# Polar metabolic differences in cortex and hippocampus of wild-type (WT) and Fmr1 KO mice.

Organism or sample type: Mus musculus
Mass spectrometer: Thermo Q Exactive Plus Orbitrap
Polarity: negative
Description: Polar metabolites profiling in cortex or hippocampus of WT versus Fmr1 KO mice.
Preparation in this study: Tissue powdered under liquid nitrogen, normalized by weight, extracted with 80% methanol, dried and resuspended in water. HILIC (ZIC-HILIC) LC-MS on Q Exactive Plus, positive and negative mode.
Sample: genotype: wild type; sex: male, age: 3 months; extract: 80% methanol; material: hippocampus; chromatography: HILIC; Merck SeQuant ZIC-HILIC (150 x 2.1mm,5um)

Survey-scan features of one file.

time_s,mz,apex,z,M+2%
354,253.050,1.1e5,1,-
354,208.028,6.5e4,-,-
354,86.023,3.9e4,-,-
354,114.018,3.2e4,-,-
354,449.024,1.0e5,1,-
355,143.107,3.0e5,1,-
355,236.004,1.1e5,-,-
355,82.040,6.2e4,-,-
355,579.119,5.7e4,-,-
355,125.071,4.6e4,-,-
355,302.052,3.8e4,-,-
355,95.024,3.7e4,-,-
355,113.060,3.1e4,-,-
355,498.338,3.1e4,-,-
357,453.103,8.3e4,1,-
357,116.049,6.8e4,-,-
358,155.082,1.9e5,-,-
358,145.061,7.6e4,-,-
358,493.146,6.4e4,-,-
358,329.048,6.4e4,-,-
358,320.062,4.9e4,-,-
358,477.135,3.6e4,-,-
358,379.100,3.1e4,-,-
358,143.081,2.9e4,-,-
359,225.064,8.8e4,1,-
359,131.035,7.4e4,-,-
359,268.059,6.4e4,-,-
359,169.061,5.0e4,-,-
359,192.033,4.1e4,-,-
359,103.998,3.7e4,-,-
359,154.050,3.5e4,-,-
359,283.078,3.3e4,-,-
359,119.060,3.0e4,-,-
359,182.012,2.9e4,-,-
361,129.091,2.5e5,-,-
361,177.033,2.4e5,-,-
361,126.018,1.6e5,-,-
361,147.048,9.0e4,-,-
361,79.956,7.8e4,-,-
361,136.039,7.2e4,-,-
361,203.067,6.7e4,-,-
361,127.050,5.7e4,-,-
361,181.061,4.6e4,-,-
361,89.014,3.5e4,-,-
361,393.072,3.1e4,-,-
362,137.071,4.5e4,-,-
364,126.986,2.6e5,-,-
364,144.029,2.3e5,-,-
364,140.985,6.4e4,-,-
364,336.057,5.1e4,1,-
364,709.018,4.0e4,-,-
365,74.023,1.3e5,-,-
365,116.034,1.3e5,-,-
365,143.045,7.3e4,-,-
365,84.044,3.9e4,-,-
367,338.073,1.1e5,-,-
367,78.958,1.1e5,-,-
367,124.985,7.4e4,-,-
367,175.115,4.6e4,-,-
367,123.901,4.0e4,-,-
367,104.034,3.3e4,-,-
367,189.087,3.0e4,-,-
368,74.992,5.4e4,-,-
368,148.062,5.3e4,-,-
370,121.028,2.7e5,-,-
370,110.984,7.2e4,-,-
371,377.049,2.2e5,1,-
371,124.985,1.0e5,-,-
371,96.976,8.0e4,-,-
371,137.034,6.5e4,-,-
371,304.053,3.7e4,-,-
371,436.965,3.2e4,-,-
372,119.034,2.0e5,-,-
372,126.994,1.3e5,-,-
372,110.035,1.1e5,-,-
372,124.975,3.9e4,-,-
372,124.945,3.9e4,-,-
372,149.060,2.9e4,-,-
374,107.035,2.4e5,-,-
374,109.039,2.1e5,-,-
374,125.990,1.7e5,-,-
374,264.060,1.2e5,1,-
374,145.051,9.4e4,-,-
374,130.040,8.8e4,-,-
374,190.043,8.3e4,-,-
374,157.051,6.8e4,-,-
374,105.045,6.7e4,-,-
374,333.003,6.0e4,-,-
374,121.051,5.5e4,-,-
374,93.044,4.6e4,-,-
374,133.051,4.1e4,-,-
374,336.079,3.8e4,1,-
374,152.045,2.9e4,-,-
375,106.980,3.1e5,-,-
375,272.972,2.1e5,-,-
375,126.904,1.5e5,-,-
375,346.081,8.1e4,-,-
375,144.957,4.7e4,-,-
375,318.022,3.3e4,-,-
377,129.091,2.5e5,1,-
